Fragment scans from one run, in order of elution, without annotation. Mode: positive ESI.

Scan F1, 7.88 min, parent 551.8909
Product m/z,I(rel)
550.3224,49
549.3445,75
505.3304,54
489.2990,43
447.2953,100
389.2524,98
347.2184,44
344.1324,41
336.2572,40
323.1594,40
268.1113,56
262.0038,38
260.1249,38
246.1069,38
215.1315,43
195.0982,56
184.8891,42
177.0686,56
164.0748,38
139.1077,42
117.0890,56
115.0737,43

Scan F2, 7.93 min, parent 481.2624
Product m/z,I(rel)
481.2619,100
426.8214,7
385.1684,6
362.1472,6
301.1221,6
299.0698,10
281.1646,6
258.1954,6
227.0417,7
225.1587,6
223.0630,9
213.0767,11
206.1570,7
172.0526,8
167.0572,8
155.1356,6
153.9124,8
149.0634,6
135.9296,6
119.1110,9
103.0927,6
90.9759,8

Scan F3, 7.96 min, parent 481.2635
Product m/z,I(rel)
481.2610,100
479.2867,7
479.2366,5
461.4254,4
421.2302,4
365.0631,5
301.0670,4
301.0394,4
299.0561,4
288.1201,4
285.0813,4
272.0537,4
261.8914,4
254.1021,6
224.0625,4
212.0908,5
208.1137,5
186.0787,4
185.0774,4
158.0916,5
100.0716,4
95.0883,4

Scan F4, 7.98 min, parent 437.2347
Product m/z,I(rel)
437.2341,100
397.2224,8
385.1491,8
309.2654,8
292.6795,7
276.1069,8
275.1279,8
269.1141,8
253.0945,7
251.0494,10
239.0362,7
209.1071,8
206.9454,9
197.9910,8
183.0515,7
169.0208,8
136.0744,8
135.1207,8
111.0474,8
109.0643,8
107.0517,8
57.0174,8

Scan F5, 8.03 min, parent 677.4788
Product m/z,I(rel)
677.4811,100
675.4237,8
615.3861,6
552.8438,6
511.1930,5
369.1984,5
367.2302,5
361.8712,5
345.2398,6
339.1906,5
333.2860,5
307.1227,5
289.0858,5
285.8167,5
281.1646,5
279.1584,5
269.9168,5
262.9314,5
254.1866,5
231.1335,5
209.1214,5
196.0212,5

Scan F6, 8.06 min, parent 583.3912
Product m/z,I(rel)
583.3914,100
542.1601,2
448.3003,4
447.2890,5
389.2513,4
387.2406,3
344.0294,3
343.2519,3
332.2110,3
331.1954,3
315.1483,2
313.2005,5
305.2397,4
301.1398,4
296.1927,3
235.1581,3
184.8917,4
176.9841,3
172.0981,3
141.9236,2
133.0468,3
117.0955,3

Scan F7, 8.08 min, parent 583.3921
Product m/z,I(rel)
583.3918,100
577.3720,2
544.1061,2
530.8540,2
506.3420,3
505.3853,2
505.3326,3
448.2988,3
447.2868,5
389.2542,3
343.1601,2
310.6934,2
307.1841,2
301.1410,4
294.2119,2
248.1258,2
244.0316,2
211.0974,3
184.8880,3
150.0968,2
133.0877,4
89.0582,2

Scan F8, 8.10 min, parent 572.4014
Product m/z,I(rel)
570.3151,34
569.3174,32
563.4435,21
563.3773,37
561.3573,25
510.3797,28
507.3375,19
506.3408,45
505.3321,66
503.3262,19
448.2954,31
447.2937,100
391.2552,18
390.2544,24
389.2533,80
331.2098,30
329.1967,27
313.1990,19
255.1510,20
175.1360,22
157.1192,19
117.0895,46

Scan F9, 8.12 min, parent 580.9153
Product m/z,I(rel)
575.5922,34
537.2750,37
525.2917,37
505.3369,84
478.2028,33
457.9312,35
448.2882,40
447.2908,100
390.2632,49
371.2455,38
334.1580,38
332.2259,36
331.2079,42
313.2043,37
301.1365,37
284.8199,40
233.1721,52
211.0934,42
188.0718,36
186.1115,35
184.8928,52
133.0847,69

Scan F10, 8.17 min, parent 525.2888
Product m/z,I(rel)
525.2899,100
509.6848,9
474.2727,7
404.2662,8
367.8062,8
353.0028,10
343.1111,9
339.1871,8
339.1181,7
291.2296,7
272.1753,7
259.1261,10
252.2701,8
247.0907,9
228.0977,7
223.1086,9
198.9686,7
173.1029,9
172.0990,16
158.0786,17
90.9855,11
86.0560,8

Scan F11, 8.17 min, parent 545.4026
Product m/z,I(rel)
545.4037,100
543.4901,9
543.2862,11
529.5029,9
528.4810,10
483.3066,9
440.2315,8
418.3066,8
400.8565,10
390.9723,9
356.2032,8
327.8474,8
246.8751,10
202.1299,8
191.9765,9
184.9770,8
184.9175,8
180.1080,9
162.9085,8
130.0853,8
97.0661,10
87.0435,9

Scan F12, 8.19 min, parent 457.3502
Product m/z,I(rel)
457.3510,100
455.3731,6
426.3828,3
418.1277,3
409.3217,3
363.8407,3
355.9931,3
332.2531,3
299.9234,4
257.7712,3
252.8754,3
187.1108,3
174.1005,3
172.1389,3
169.1088,3
150.1164,4
147.9034,4
141.0938,4
130.9960,3
112.0469,3
95.0849,3
81.0703,5

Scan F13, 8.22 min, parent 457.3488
Product m/z,I(rel)
457.3507,100
455.2640,6
414.7286,5
393.2160,7
331.8620,6
318.2796,6
311.1740,6
304.2074,5
285.0717,7
272.1492,6
268.1111,6
252.0965,6
212.0931,6
210.0974,6
201.0857,5
200.1397,6
193.0854,6
186.1130,7
182.8985,6
173.0975,6
139.1151,6
95.8693,7

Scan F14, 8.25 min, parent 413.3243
Product m/z,I(rel)
413.3244,100
373.2783,7
368.2375,7
347.1751,10
327.0785,10
306.8553,8
257.2292,7
242.1168,7
240.0890,8
200.1173,7
193.9621,7
191.1761,7
188.0993,8
174.9857,7
161.0543,7
145.0743,7
142.9940,7
127.0785,7
119.0853,9
97.0603,7
95.0886,9
87.0418,8

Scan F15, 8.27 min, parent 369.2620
Product m/z,I(rel)
369.2624,100
367.1703,9
328.2308,12
327.2285,13
327.1233,8
319.2311,8
289.2658,8
284.2906,8
251.1477,8
215.1147,9
211.0149,9
195.0767,8
184.8866,9
176.1394,8
165.1618,9
155.0395,13
149.0299,9
139.9982,8
133.0999,9
122.1043,9
116.0699,8
93.0737,12

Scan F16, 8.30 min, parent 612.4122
Product m/z,I(rel)
612.4139,100
565.8676,2
561.3656,2
516.0960,3
509.1382,2
506.3343,3
447.2975,3
429.2779,3
389.2521,6
358.2292,3
340.2054,3
283.2610,6
279.8371,2
275.1055,2
200.0555,2
175.1383,5
149.0614,2
142.0898,2
140.0900,3
115.0869,2
99.0781,3
87.0448,3

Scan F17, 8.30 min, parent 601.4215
Product m/z,I(rel)
563.3790,37
542.4579,22
505.3342,80
448.2944,26
447.2958,48
429.2889,30
389.2515,100
373.2505,23
343.2317,28
331.2116,36
322.2411,24
321.2354,21
314.1990,24
313.2003,28
301.1354,31
267.1246,40
259.8758,20
255.1579,49
184.8895,30
117.0904,46
115.0766,29
99.0801,43

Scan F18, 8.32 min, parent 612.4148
Product m/z,I(rel)
612.4155,100
610.3641,3
609.3658,2
605.2426,2
506.3419,3
505.3379,3
447.2997,4
430.3454,2
388.3636,2
355.2963,3
338.2690,2
337.2885,5
333.2737,3
313.1968,3
283.2636,2
242.8444,2
216.1686,2
184.8898,3
149.1028,2
117.0930,5
115.0873,4
109.0978,2

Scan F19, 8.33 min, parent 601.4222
Product m/z,I(rel)
564.3770,24
563.3811,47
527.3119,27
506.3343,33
505.3383,62
503.3225,32
487.3314,42
448.2954,34
447.2939,80
429.2872,22
390.2566,41
389.2502,100
331.2152,27
323.1878,54
268.1300,26
267.1241,72
255.1534,35
219.1746,22
219.1056,20
149.0635,26
117.0918,93
107.0474,42

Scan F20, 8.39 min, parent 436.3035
Product m/z,I(rel)
436.3059,100
393.3862,9
390.3170,9
373.1865,15
324.1774,19
296.1890,14
291.8038,11
271.1733,10
261.1401,9
212.0935,9
205.9921,11
186.1119,16
176.9927,10
172.0954,9
164.1086,9
158.1014,9
149.0956,8
146.0553,12
138.1371,10
129.0741,10
109.0792,11
95.0828,9

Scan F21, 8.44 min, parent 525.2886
Product m/z,I(rel)
525.2917,100
523.2723,11
368.2032,7
345.2297,6
301.1442,8
262.8193,7
253.8705,6
241.1775,6
240.1013,7
238.0758,7
231.1493,7
214.1127,7
203.1205,6
198.0867,8
189.0028,8
186.1199,7
173.0767,6
149.9900,8
146.0865,7
125.0409,8
89.0600,9
87.0418,7

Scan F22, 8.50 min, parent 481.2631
Product m/z,I(rel)
481.2640,100
323.2605,8
276.9284,8
258.9697,7
254.1387,10
254.1009,9
245.0110,8
240.1136,7
236.1627,7
236.1303,20
234.1162,10
208.1377,8
190.1229,13
186.1117,12
151.1143,7
147.1141,7
135.1210,8
121.1003,13
116.0913,7
106.0608,7
95.0921,7
86.1022,7

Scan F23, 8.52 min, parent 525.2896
Product m/z,I(rel)
525.2898,100
523.6058,6
523.3514,7
483.4209,5
449.2322,6
428.3641,5
428.2448,5
383.0542,5
345.2317,5
308.9901,5
308.0404,5
305.1758,6
302.1449,5
289.9661,5
277.1998,5
265.1609,5
243.8459,6
211.1795,5
184.8895,9
172.0963,14
109.1019,7
101.0626,7

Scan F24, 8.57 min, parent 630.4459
Product m/z,I(rel)
621.4243,30
603.4119,18
563.3815,58
561.3627,43
505.3371,38
503.3170,16
448.2952,28
447.2959,95
429.2832,28
390.2544,39
389.2503,100
354.2860,17
353.2798,34
331.2130,40
313.1969,19
285.8243,16
255.1565,35
175.1330,17
131.0815,52
117.0908,25
114.0540,17
99.0852,18

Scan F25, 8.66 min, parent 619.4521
Product m/z,I(rel)
617.4321,19
558.0201,43
540.0081,100
477.9911,35
475.9968,29
455.9914,29
446.2397,12
413.9751,16
411.9738,10
393.9702,32
373.9662,13
368.7146,10
353.9541,11
351.9569,11
331.9563,10
269.9371,10
247.9166,10
245.9411,11
219.8224,10
162.0220,11
155.0312,12
125.9915,12

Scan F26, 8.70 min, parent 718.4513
Product m/z,I(rel)
718.4514,100
716.4518,14
716.2453,6
715.4529,14
660.4290,6
659.4278,11
658.4291,22
656.4333,8
604.3129,8
547.3057,6
546.3087,9
545.2999,6
486.2969,7
434.1780,9
372.1771,6
337.1792,5
335.1701,7
334.2350,5
216.1394,6
195.1184,6
193.0801,8
95.0886,7

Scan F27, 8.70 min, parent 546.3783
Product m/z,I(rel)
546.3766,100
503.3376,10
499.3879,8
489.3161,17
481.2711,9
463.8082,8
438.2493,14
434.2532,17
377.1928,10
352.2568,8
346.2796,8
322.1859,9
322.1250,11
300.2132,8
291.1860,8
276.1628,12
225.0760,13
217.1225,11
177.2016,8
127.1145,8
113.0721,8
87.0455,11

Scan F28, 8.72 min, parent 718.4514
Product m/z,I(rel)
718.4524,100
715.4544,7
715.3637,6
659.4306,20
658.4330,34
607.3278,9
606.3349,12
604.3171,6
603.3469,6
598.4067,8
547.3088,10
546.3090,11
520.2672,7
519.2591,13
487.2828,9
374.1617,8
334.1702,11
288.1626,6
281.1590,6
270.1554,6
266.1688,6
260.1765,10

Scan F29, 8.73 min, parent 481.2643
Product m/z,I(rel)
481.2636,100
479.2387,5
465.3123,4
436.2086,4
371.8092,5
366.1733,4
352.1786,4
302.1348,5
283.1658,4
279.2325,5
277.1835,5
263.2355,5
258.1229,4
245.1328,5
240.8876,5
227.1654,5
204.1333,4
197.0754,4
184.8839,5
172.1004,13
170.9599,5
107.0849,5

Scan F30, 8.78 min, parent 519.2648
Product m/z,I(rel)
519.2654,100
517.3964,2
517.2234,4
493.8368,2
430.2523,2
420.2580,2
419.2395,4
418.2625,2
365.1721,3
364.1790,2
363.1720,12
308.1814,2
307.1177,8
297.9764,2
265.1556,2
257.0456,2
251.0513,8
220.0990,4
200.8670,2
197.0883,2
113.1381,3
109.1128,2

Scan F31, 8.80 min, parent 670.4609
Product m/z,I(rel)
670.4601,100
662.4939,2
621.4102,2
600.8328,2
541.9933,2
506.4040,2
506.3480,2
505.3324,2
488.3001,2
421.2581,3
407.2840,2
390.2795,2
389.2531,3
361.2056,2
295.1744,2
260.7174,2
244.8384,2
202.0719,2
175.1287,2
117.0914,3
114.0513,2
99.0806,2

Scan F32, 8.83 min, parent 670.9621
Product m/z,I(rel)
670.9633,100
668.5863,2
667.4091,3
663.7841,2
609.2526,2
563.3739,2
519.2536,3
506.3863,2
448.3070,3
447.2987,4
409.1517,2
390.2546,2
389.2528,2
379.2957,2
371.2363,2
361.2145,2
357.1179,2
233.1817,4
172.1070,3
161.0249,2
158.0804,2
115.0832,2

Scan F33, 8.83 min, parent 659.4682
Product m/z,I(rel)
657.5403,49
621.4304,45
563.3832,45
520.2660,37
519.2625,71
505.3382,57
448.3023,31
447.2967,85
399.3289,50
390.2620,34
389.2548,70
382.3193,45
381.3158,75
331.2121,47
313.1999,37
197.1213,31
175.1353,59
149.0930,37
132.0865,35
131.0821,100
117.0925,35
114.0563,62

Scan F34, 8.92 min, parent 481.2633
Product m/z,I(rel)
481.2649,100
479.4279,5
479.3536,7
469.7185,5
441.2932,6
406.3246,5
309.1061,5
287.2146,5
270.2809,5
262.0182,5
256.2616,5
253.0768,5
243.1269,6
186.1068,5
184.8884,5
177.0142,5
163.1046,5
159.0855,6
109.1043,6
106.0652,6
101.0708,5
99.0823,6

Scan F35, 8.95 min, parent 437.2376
Product m/z,I(rel)
437.2379,100
435.3033,9
435.2216,7
434.4176,5
401.2319,5
400.3405,5
389.3090,7
380.3521,5
333.2805,5
276.9060,5
275.2018,7
249.8521,5
189.1021,5
185.0939,5
184.8902,12
184.0192,5
172.0986,6
171.0564,6
167.0067,6
149.0497,6
141.0212,5
127.0744,5

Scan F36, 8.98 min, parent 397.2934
Product m/z,I(rel)
397.2901,100
395.3470,19
395.2939,19
239.1385,11
191.0052,13
189.0031,10
185.0045,12
173.1397,10
173.0090,15
172.9907,11
171.0042,13
151.9857,11
139.0428,11
131.0805,14
123.1159,12
115.9673,13
109.1000,11
107.0439,11
105.0727,13
97.0644,16
95.0907,13
54.0697,11

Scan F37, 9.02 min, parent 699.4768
Product m/z,I(rel)
699.4771,100
697.3221,3
679.4535,3
648.8644,2
622.4352,2
563.3679,3
561.3511,2
505.3376,3
480.2790,2
447.2944,3
425.2715,3
404.3065,3
389.2508,5
350.1979,3
331.2080,4
306.0931,2
303.1971,4
271.2614,3
243.0208,3
218.0546,3
217.0559,4
158.0837,3

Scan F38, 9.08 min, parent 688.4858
Product m/z,I(rel)
685.5077,35
679.4610,50
621.4120,22
619.3932,21
564.3869,22
563.3813,39
561.3671,23
505.3362,58
487.3238,29
447.2920,100
445.2754,21
427.2866,30
390.2561,27
389.2505,55
331.2113,34
313.2047,38
263.2085,20
233.1710,23
175.1309,68
157.1219,26
117.0894,29
115.0753,21

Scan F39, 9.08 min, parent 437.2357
Product m/z,I(rel)
437.2347,100
435.3156,5
435.2772,8
434.3363,8
416.3078,6
392.9036,5
392.3561,5
361.2850,5
254.1293,5
249.1190,5
223.0933,5
207.7982,6
199.0299,6
184.8871,7
178.0594,6
172.0949,5
121.0627,5
109.0641,5
105.0719,7
98.1165,6
94.0617,7
93.0715,6

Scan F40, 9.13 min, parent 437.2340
Product m/z,I(rel)
437.2359,100
435.3385,12
394.1932,5
391.1900,6
347.3184,6
313.8966,5
296.1172,6
295.3071,6
276.1309,5
257.1710,5
251.0807,5
185.8904,5
185.0117,5
162.9995,5
156.1175,6
150.0260,6
149.1376,5
137.1034,6
136.0349,5
135.0767,5
115.0118,7
61.0147,5

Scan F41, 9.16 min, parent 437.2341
Product m/z,I(rel)
437.2359,100
435.2165,16
399.3106,4
391.1719,5
333.3221,5
290.9271,5
252.8776,5
240.0789,4
230.1643,5
216.9400,5
195.9682,5
189.1634,5
188.9257,6
184.8877,7
173.1415,5
172.0994,7
162.0796,6
157.0104,5
151.1089,5
150.0527,5
123.1185,5
111.0767,5

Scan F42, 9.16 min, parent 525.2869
Product m/z,I(rel)
525.2881,100
523.5539,6
523.4766,7
523.3713,5
481.3862,6
480.2514,6
478.2192,5
477.8411,6
461.3737,5
425.2538,5
410.3752,5
332.9846,6
293.2304,6
281.1744,6
250.1680,5
236.9293,7
210.1545,5
200.0492,5
181.9342,5
175.7960,6
173.0944,5
107.0865,5

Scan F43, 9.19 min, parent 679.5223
Product m/z,I(rel)
679.5200,100
677.4937,15
677.4318,12
676.4092,11
662.5066,13
661.5048,8
550.4500,18
549.4442,21
521.3456,7
465.2588,7
465.1900,9
435.0242,7
421.3021,27
417.3345,7
404.2927,8
403.2904,18
393.2740,8
315.1904,8
308.2730,7
184.8913,8
160.9704,8
153.0621,48

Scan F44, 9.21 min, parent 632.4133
Product m/z,I(rel)
632.4100,100
630.4518,11
630.3960,22
629.5391,12
629.4475,11
573.3915,13
572.3939,28
570.3785,11
520.2795,13
391.1793,11
387.3281,11
348.9165,12
321.3000,14
309.1494,16
308.1492,24
294.2899,13
293.1673,23
266.1384,14
197.1189,11
191.0708,11
172.0925,21
158.0806,16

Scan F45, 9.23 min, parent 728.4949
Product m/z,I(rel)
728.4949,100
725.5416,5
679.3132,5
649.4722,5
567.2941,5
506.3349,6
505.3373,6
493.5144,5
447.2917,6
361.3604,5
328.2244,5
325.8160,4
306.1384,5
269.1136,4
254.8744,5
243.1965,5
233.1684,5
195.0022,8
184.8928,5
142.0821,6
117.0588,5
108.9001,5

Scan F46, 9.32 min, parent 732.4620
Product m/z,I(rel)
732.4630,100
730.5669,9
730.5089,19
730.0037,31
729.5016,95
728.9976,87
728.4904,34
672.4409,15
612.4257,11
560.3126,15
500.3095,13
326.1930,9
324.1847,9
309.1386,12
306.1692,22
288.1528,11
267.1271,13
260.1630,15
249.1141,14
242.1486,14
213.0983,9
95.0882,12

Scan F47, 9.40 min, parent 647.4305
Product m/z,I(rel)
647.4263,100
645.4498,26
645.4129,11
644.4132,15
590.3990,22
587.4062,20
586.4039,61
526.4062,16
474.2835,32
414.2599,10
396.2714,11
363.1615,15
281.1634,14
280.1542,47
263.1473,16
262.1447,31
244.1341,10
234.1492,13
223.0939,18
216.1424,10
207.1391,12
190.1569,12

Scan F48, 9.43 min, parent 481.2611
Product m/z,I(rel)
481.2625,100
479.4589,4
479.3315,8
442.3100,6
431.3504,4
424.3729,5
420.2349,5
378.3443,5
375.4000,5
375.0765,4
280.0390,4
236.1144,4
173.0813,5
171.1879,5
171.0735,5
153.0553,9
139.1194,7
135.0397,5
127.1072,4
121.1021,5
107.0906,5
95.0882,5

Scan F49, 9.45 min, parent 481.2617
Product m/z,I(rel)
481.2613,100
479.3377,5
433.3135,6
404.7888,5
364.3746,5
319.2191,5
249.1911,5
243.1935,7
221.2326,5
193.1041,5
186.1164,5
183.1723,5
173.0867,6
172.0924,8
170.2010,6
161.1041,6
155.0747,7
153.1266,5
147.1256,6
105.0719,5
99.1173,5
96.0891,6

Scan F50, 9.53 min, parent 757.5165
Product m/z,I(rel)
757.5172,100
755.4651,6
737.4989,4
701.5078,3
679.4547,8
662.1811,3
623.3652,4
622.4722,5
554.1481,4
505.3349,10
478.2932,3
415.2661,4
365.1416,3
331.1446,4
312.9254,3
311.1136,4
273.2054,4
186.1246,4
175.1345,12
147.1185,3
101.1002,4
97.0287,3

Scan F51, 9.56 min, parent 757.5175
Product m/z,I(rel)
757.5190,100
755.5640,7
755.4533,11
749.9892,5
695.5065,5
622.4203,4
621.4205,6
617.5526,4
394.2052,4
389.2428,4
387.2349,7
376.1747,4
342.2876,4
290.2055,4
273.1891,4
221.1175,5
193.1927,5
187.9462,5
186.1247,6
175.1360,5
157.1026,5
117.0899,4

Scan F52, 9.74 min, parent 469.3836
Product m/z,I(rel)
469.3855,100
467.5435,5
467.3726,4
467.2247,3
462.4248,4
424.7663,3
421.2218,3
342.2692,3
331.3038,3
306.0053,3
272.1617,3
254.1865,3
237.1987,3
237.0517,4
231.2120,4
216.1269,3
172.0978,3
165.1613,4
160.9504,3
153.0775,3
111.1123,3
75.9905,4

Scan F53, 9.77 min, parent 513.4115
Product m/z,I(rel)
513.4138,100
511.4160,8
471.4104,4
470.4015,5
469.4050,5
425.3198,4
357.2351,5
338.9969,5
283.2622,4
270.2435,4
268.9934,4
256.2649,7
256.2317,5
251.0525,6
186.1156,4
172.0984,4
155.1108,4
149.1023,4
148.0265,6
132.0967,5
121.1022,9
82.9460,5

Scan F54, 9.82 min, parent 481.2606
Product m/z,I(rel)
481.2614,100
465.4254,5
462.4325,5
439.2834,5
401.1971,4
348.7642,5
268.1198,5
267.1638,5
261.8683,7
255.1013,5
247.2711,6
216.1937,4
188.1121,5
186.1081,5
184.1068,4
174.1052,5
155.0734,5
141.0627,4
135.0835,6
130.0236,6
107.0843,5
97.1010,6

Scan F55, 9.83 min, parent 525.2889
Product m/z,I(rel)
525.2872,100
523.4070,4
523.3464,6
501.2188,4
482.3091,4
479.2685,5
463.3906,4
443.4114,5
389.2474,4
351.2335,4
344.0324,4
311.2990,5
265.2405,4
263.1985,5
258.2812,6
227.2001,5
203.1762,4
149.0195,4
125.1226,5
124.1085,4
121.1019,4
109.0994,4

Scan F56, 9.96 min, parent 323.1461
Product m/z,I(rel)
323.1439,60
308.0308,97
290.0201,100
279.0334,17
278.0644,11
278.0212,58
261.9796,9
260.9956,17
260.0105,79
251.1220,20
245.9961,13
241.1642,11
229.9971,19
227.9818,22
221.8391,10
215.0397,14
206.1224,10
201.0208,14
186.0087,18
179.1803,9
167.0134,10
152.0119,9

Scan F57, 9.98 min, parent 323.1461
Product m/z,I(rel)
323.1445,61
321.2839,12
310.0289,21
309.0361,13
308.0324,70
290.0231,84
282.1753,13
278.0215,83
261.0026,19
260.0113,100
251.1283,15
248.0079,15
245.9959,28
229.9998,14
227.9836,40
216.0270,12
215.9807,22
186.0127,19
138.0290,12
97.0659,12
83.0491,12
81.0666,12

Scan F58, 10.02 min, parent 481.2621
Product m/z,I(rel)
481.2617,100
461.4619,6
448.4264,7
433.3949,5
424.2585,5
417.3026,5
407.3849,5
399.3803,5
392.4036,5
371.2138,5
343.7897,5
337.7864,5
306.3010,5
254.1041,5
239.0883,5
233.1839,5
199.8497,7
167.1548,5
149.1314,6
137.1337,5
133.1018,5
117.8646,6

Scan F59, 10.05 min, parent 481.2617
Product m/z,I(rel)
481.2614,100
479.2474,6
478.1631,4
461.4326,4
438.2021,4
436.4271,4
433.3223,4
419.3881,4
343.2307,4
330.3242,5
293.2238,4
242.0791,5
237.2049,4
235.1490,4
213.1100,4
189.0406,4
172.0984,7
149.1363,5
131.0868,4
111.1165,5
111.0835,4
93.0524,4

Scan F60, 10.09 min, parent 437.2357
Product m/z,I(rel)
437.2362,100
389.3497,5
377.3322,5
375.4079,5
365.9095,6
300.1640,6
219.2136,5
207.2100,6
186.1124,7
184.9848,5
167.0315,5
163.1468,6
154.0481,6
149.0270,5
133.0858,7
125.1362,5
123.1175,6
109.0975,6
101.0660,9
95.0864,7
87.0415,7
82.9441,6

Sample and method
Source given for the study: environmental samples
Acquired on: maXis
Preparation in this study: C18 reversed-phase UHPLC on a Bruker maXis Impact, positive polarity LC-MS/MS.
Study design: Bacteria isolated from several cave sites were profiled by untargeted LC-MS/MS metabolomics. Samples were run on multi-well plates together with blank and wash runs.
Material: bacterial isolate
Setting: cave
Dataset: Cave Bacteria Metabolic Profiling
Tags: Cave Bacteria
